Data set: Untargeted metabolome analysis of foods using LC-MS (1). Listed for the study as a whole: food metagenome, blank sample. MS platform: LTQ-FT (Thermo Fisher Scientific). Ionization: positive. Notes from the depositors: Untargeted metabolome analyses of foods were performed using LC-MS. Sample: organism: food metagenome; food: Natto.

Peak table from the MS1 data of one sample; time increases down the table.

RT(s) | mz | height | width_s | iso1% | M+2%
2622 | 417.119 | 2.2e5 | 14 | - | -
2624 | 690.535 | 3.2e5 | 9 | - | -
2624 | 856.480 | 3.0e5 | 15 | 47 | -
2624 | 613.812 | 3.0e5 | 12 | - | -
2624 | 928.410 | 2.7e5 | 21 | - | -
2624 | 661.357 | 2.6e5 | 15 | 31 | -
2624 | 552.433 | 1.9e5 | 6 | - | -
2625 | 504.283 | 4.7e5 | 15 | 23 | -
2625 | 628.873 | 2.4e5 | 11 | 79 | -
2625 | 473.298 | 2.1e5 | 14 | - | -
2627 | 732.392 | 3.6e5 | 12 | 79 | -
2627 | 352.166 | 2.6e5 | 15 | 25 | -
2628 | 494.280 | 5.9e5 | 15 | 45 | -
2630 | 843.449 | 2.1e5 | 12 | - | -
2630 | 558.387 | 1.9e5 | 11 | 37 | -
2630 | 645.383 | 1.9e5 | 15 | - | -
2631 | 634.336 | 4.9e5 | 12 | 104 | -
2631 | 951.002 | 2.4e5 | 9 | 96 | -
2633 | 780.910 | 2.3e5 | 15 | 93 | -
2633 | 486.330 | 2.3e5 | 12 | - | -
2633 | 706.395 | 2.0e5 | 12 | 75 | -
2633 | 688.389 | 1.9e5 | 11 | - | -
2634 | 900.490 | 4.3e5 | 13 | 39 | -
2634 | 888.508 | 3.0e5 | 19 | 47 | -
2634 | 498.261 | 2.3e5 | 15 | - | -
2634 | 552.459 | 2.2e5 | 16 | - | -
2634 | 394.618 | 1.9e5 | 17 | - | -
2636 | 847.452 | 6.5e5 | 12 | 143 | -
2636 | 512.345 | 4.9e5 | 13 | 28 | -
2636 | 800.346 | 3.2e5 | 13 | 95 | -
2637 | 768.381 | 3.3e5 | 12 | 95 | -
2637 | 576.340 | 2.4e5 | 16 | - | -
2637 | 567.283 | 2.3e5 | 13 | - | -
2639 | 881.468 | 3.8e5 | 13 | - | -
2639 | 789.224 | 2.3e5 | 7 | - | -
2639 | 701.392 | 2.1e5 | 17 | 40 | -
2640 | 782.425 | 5.2e5 | 10 | 74 | -
2640 | 881.803 | 2.3e5 | 13 | - | -
2640 | 597.362 | 2.0e5 | 11 | - | -
2643 | 773.349 | 6.3e5 | 20 | 35 | -
